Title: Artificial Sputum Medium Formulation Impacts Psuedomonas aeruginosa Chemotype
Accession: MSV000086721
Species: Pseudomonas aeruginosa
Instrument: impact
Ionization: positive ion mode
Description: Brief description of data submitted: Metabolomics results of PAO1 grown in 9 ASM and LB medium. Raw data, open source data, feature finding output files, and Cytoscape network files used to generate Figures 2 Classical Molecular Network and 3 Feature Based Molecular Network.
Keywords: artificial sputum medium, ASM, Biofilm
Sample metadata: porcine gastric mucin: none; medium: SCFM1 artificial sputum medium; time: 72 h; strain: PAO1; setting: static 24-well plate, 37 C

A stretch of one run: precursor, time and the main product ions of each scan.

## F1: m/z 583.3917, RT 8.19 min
mass/charge  norm. int.
=======================
     83.085        0.11
    204.085        0.07
    222.045        0.06
    230.117        0.08
    264.003        0.06
    273.204        0.06
    283.260        0.09
    288.194        0.15
    323.075        0.07
    365.136        0.06
    406.855        0.07
    410.152        0.07
    525.900        0.18
    583.390        1.00

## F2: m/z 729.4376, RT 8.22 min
mass/charge  norm. int.
=======================
    184.071        0.09
    239.161        0.02
    315.106        0.18
    333.113        0.03
    437.323        0.25
    438.324        0.06
    531.278        0.11
    583.382        0.10
    584.389        0.03
    589.514        0.06
    590.527        0.04
    591.534        0.05
    592.534        0.02
    729.437        1.00

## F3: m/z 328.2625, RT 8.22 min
mass/charge  norm. int.
=======================
     80.946        0.06
     93.072        0.07
     98.982        0.15
    137.134        0.07
    141.125        0.07
    158.120        0.08
    159.065        0.10
    159.096        0.08
    172.077        0.12
    186.220        0.07
    210.080        0.12
    292.194        0.08
    326.376        0.98
    328.265        1.00

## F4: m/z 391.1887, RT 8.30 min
mass/charge  norm. int.
=======================
     93.033        0.03
     98.985        0.04
    149.022        0.12
    150.980        0.23
    153.097        0.03
    161.038        0.04
    161.114        0.04
    205.094        0.03
    219.104        0.04
    222.999        0.14
    230.997        0.03
    291.127        0.03
    391.189        1.00

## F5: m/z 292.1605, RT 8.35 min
mass/charge  norm. int.
=======================
    159.066        1.00
    163.097        0.08
    173.083        0.07
    221.129        0.11
    242.133        0.05
    256.149        0.15
    278.145        0.09
    292.161        0.10

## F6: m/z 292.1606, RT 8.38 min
mass/charge  norm. int.
=======================
     80.947        0.04
    159.067        1.00
    163.101        0.06
    165.070        0.05
    173.082        0.22
    184.078        0.04
    199.096        0.04
    221.128        0.09
    235.146        0.10
    242.136        0.08
    255.126        0.06
    292.162        0.17

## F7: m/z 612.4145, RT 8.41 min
mass/charge  norm. int.
=======================
    136.075        0.02
    210.080        0.02
    213.106        0.02
    232.066        0.02
    269.088        0.02
    280.147        0.03
    288.198        0.03
    304.197        0.03
    311.294        0.02
    427.342        0.03
    450.299        0.02
    461.362        0.03
    505.325        0.02
    612.414        1.00

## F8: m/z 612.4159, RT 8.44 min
mass/charge  norm. int.
=======================
     81.032        0.03
     88.048        0.02
     99.080        0.03
    175.113        0.03
    175.133        0.03
    215.144        0.03
    232.060        0.03
    250.111        0.03
    308.150        0.03
    309.160        0.03
    310.179        0.03
    372.163        0.03
    609.593        0.03
    612.414        1.00

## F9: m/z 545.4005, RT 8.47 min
mass/charge  norm. int.
=======================
     97.099        0.03
    149.139        0.05
    159.068        0.03
    182.163        0.04
    198.089        0.04
    255.026        0.04
    258.145        0.05
    286.185        0.07
    287.189        0.06
    299.081        0.04
    453.202        0.04
    479.249        0.03
    509.316        0.05
    545.401        1.00

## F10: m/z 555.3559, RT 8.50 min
mass/charge  norm. int.
=======================
     89.065        0.05
    199.172        0.09
    210.075        0.06
    260.165        0.07
    268.170        0.05
    270.185        0.09
    313.092        0.07
    411.215        0.07
    425.228        0.06
    519.331        0.05
    537.349        1.00
    538.349        0.24
    539.353        0.14
    555.360        0.23

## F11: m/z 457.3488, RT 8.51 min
mass/charge  norm. int.
=======================
     93.068        0.01
    184.072        0.01
    215.073        0.01
    236.175        0.01
    260.239        0.01
    313.273        0.01
    314.964        0.01
    353.949        0.01
    368.103        0.01
    375.120        0.01
    377.306        0.01
    382.344        0.01
    404.216        0.01
    457.349        1.00

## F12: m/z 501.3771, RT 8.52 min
mass/charge  norm. int.
=======================
    151.074        0.06
    156.045        0.06
    156.998        0.06
    171.137        0.06
    183.067        0.08
    184.070        0.07
    213.126        0.06
    219.139        0.06
    219.174        0.07
    232.063        0.07
    242.152        0.10
    267.147        0.06
    443.229        0.07
    501.376        1.00

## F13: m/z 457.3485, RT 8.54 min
mass/charge  norm. int.
=======================
     93.072        0.02
    125.097        0.02
    136.919        0.02
    164.028        0.02
    168.008        0.07
    229.148        0.02
    255.051        0.02
    289.014        0.02
    297.170        0.02
    314.966        0.02
    316.208        0.02
    333.987        0.02
    455.343        0.02
    457.350        1.00

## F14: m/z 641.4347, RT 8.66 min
mass/charge  norm. int.
=======================
    133.084        0.02
    167.069        0.03
    182.960        0.03
    186.121        0.03
    233.177        0.03
    244.169        0.04
    251.086        0.02
    274.181        0.03
    283.260        0.04
    389.251        0.05
    447.287        0.04
    545.375        0.04
    637.713        0.02
    641.434        1.00

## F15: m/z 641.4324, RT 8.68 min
mass/charge  norm. int.
=======================
    153.128        0.02
    157.120        0.02
    233.063        0.02
    259.158        0.02
    288.194        0.03
    301.186        0.02
    313.174        0.03
    505.333        0.03
    563.316        0.02
    564.378        0.03
    598.317        0.02
    621.425        0.04
    639.353        0.03
    641.432        1.00

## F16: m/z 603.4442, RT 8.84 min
mass/charge  norm. int.
=======================
    260.166        0.03
    261.142        0.03
    313.214        0.04
    361.211        0.02
    407.203        0.06
    415.946        0.02
    519.268        0.02
    523.905        0.03
    525.900        0.06
    526.901        0.03
    527.896        0.02
    543.375        0.04
    543.903        0.02
    603.446        1.00

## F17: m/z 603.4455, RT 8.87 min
mass/charge  norm. int.
=======================
    213.114        0.04
    260.166        0.05
    326.224        0.04
    355.924        0.04
    407.204        0.05
    435.233        0.04
    519.262        0.05
    521.391        0.05
    525.896        0.18
    526.896        0.10
    543.354        0.04
    543.389        0.05
    544.385        0.06
    603.445        1.00

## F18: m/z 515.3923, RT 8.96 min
mass/charge  norm. int.
=======================
     97.104        0.05
    162.091        0.05
    181.084        0.08
    211.062        0.05
    260.165        0.05
    266.142        0.08
    307.109        0.06
    363.171        0.07
    364.186        0.04
    385.177        0.04
    405.235        0.04
    435.269        0.04
    456.311        0.04
    515.393        1.00

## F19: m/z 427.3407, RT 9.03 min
mass/charge  norm. int.
=======================
     79.053        0.04
    103.048        0.04
    142.120        0.04
    149.128        0.04
    197.071        0.04
    230.117        0.04
    283.222        0.05
    319.133        0.04
    324.331        0.05
    325.015        0.04
    326.171        0.04
    381.220        0.06
    425.304        0.05
    427.340        1.00

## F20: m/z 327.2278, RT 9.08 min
mass/charge  norm. int.
=======================
     67.053        0.23
     70.071        0.22
     98.982        0.20
    149.057        0.21
    157.085        0.37
    170.025        0.28
    174.054        0.19
    175.017        0.49
    183.065        0.27
    186.219        1.00
    187.223        0.38
    191.012        0.22
    310.314        0.26
    327.228        0.21

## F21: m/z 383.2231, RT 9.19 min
mass/charge  norm. int.
=======================
     86.061        0.31
    118.085        0.38
    123.117        0.30
    133.087        0.43
    172.072        0.38
    210.078        0.36
    226.113        0.29
    267.125        0.28
    340.160        0.39
    350.175        0.31
    383.227        1.00

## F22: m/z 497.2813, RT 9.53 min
mass/charge  norm. int.
=======================
     95.086        0.07
     99.043        0.06
    149.103        0.14
    157.079        0.06
    184.070        0.06
    283.119        0.06
    286.177        0.11
    441.220        0.14
    459.211        0.06
    463.219        0.08
    463.306        0.06
    495.336        0.10
    495.568        0.08
    497.278        1.00

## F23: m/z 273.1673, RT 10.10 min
mass/charge  norm. int.
=======================
    134.070        0.05
    144.994        0.13
    158.094        0.06
    159.067        0.14
    160.076        0.09
    167.141        0.09
    175.062        0.13
    185.077        0.09
    186.095        0.06
    188.071        0.08
    212.144        0.06
    230.092        0.06
    232.062        0.16
    273.168        1.00

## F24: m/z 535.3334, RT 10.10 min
mass/charge  norm. int.
=======================
    251.048        0.19
    282.278        0.09
    307.110        0.57
    308.114        0.07
    363.174        1.00
    364.177        0.23
    419.236        0.29
    420.240        0.11
    441.218        0.12
    475.300        0.06
    497.281        0.93
    498.283        0.20

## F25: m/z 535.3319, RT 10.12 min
mass/charge  norm. int.
=======================
    251.046        0.13
    282.279        0.05
    307.109        0.39
    308.113        0.06
    363.171        1.00
    364.175        0.22
    419.234        0.33
    420.237        0.08
    441.216        0.08
    475.298        0.06
    497.279        0.60
    498.282        0.15

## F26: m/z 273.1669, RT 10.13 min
mass/charge  norm. int.
=======================
     91.053        0.07
    121.103        0.06
    136.998        0.06
    143.941        0.06
    147.065        0.06
    159.067        0.06
    160.073        0.07
    172.076        0.12
    175.062        0.11
    188.076        0.09
    190.095        0.08
    212.162        0.06
    232.059        0.16
    273.165        1.00

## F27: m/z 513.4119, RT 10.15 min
mass/charge  norm. int.
=======================
     71.084        0.02
    251.044        0.11
    252.051        0.02
    258.148        0.02
    288.199        0.03
    307.109        0.14
    363.171        0.24
    364.178        0.03
    419.233        0.07
    420.235        0.03
    468.386        0.02
    471.238        0.02
    511.364        0.03
    513.412        1.00

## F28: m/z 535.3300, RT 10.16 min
mass/charge  norm. int.
=======================
    251.045        0.20
    282.279        0.11
    307.109        0.46
    308.112        0.07
    363.172        1.00
    364.174        0.25
    419.234        0.31
    420.235        0.08
    441.220        0.06
    475.297        0.09
    497.279        0.43
    498.282        0.09

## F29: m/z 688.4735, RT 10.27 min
mass/charge  norm. int.
=======================
    216.137        0.03
    251.090        0.07
    262.145        0.03
    290.136        0.05
    305.169        0.04
    308.147        0.10
    309.152        0.02
    516.329        0.06
    576.353        0.03
    626.442        0.02
    628.453        0.14
    629.461        0.06
    686.462        0.08
    688.473        1.00

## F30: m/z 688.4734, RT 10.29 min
mass/charge  norm. int.
=======================
    215.123        0.02
    216.138        0.04
    244.135        0.04
    251.088        0.04
    262.145        0.04
    290.138        0.03
    308.149        0.06
    309.156        0.02
    516.330        0.05
    576.352        0.03
    628.453        0.11
    629.464        0.05
    686.456        0.10
    688.472        1.00
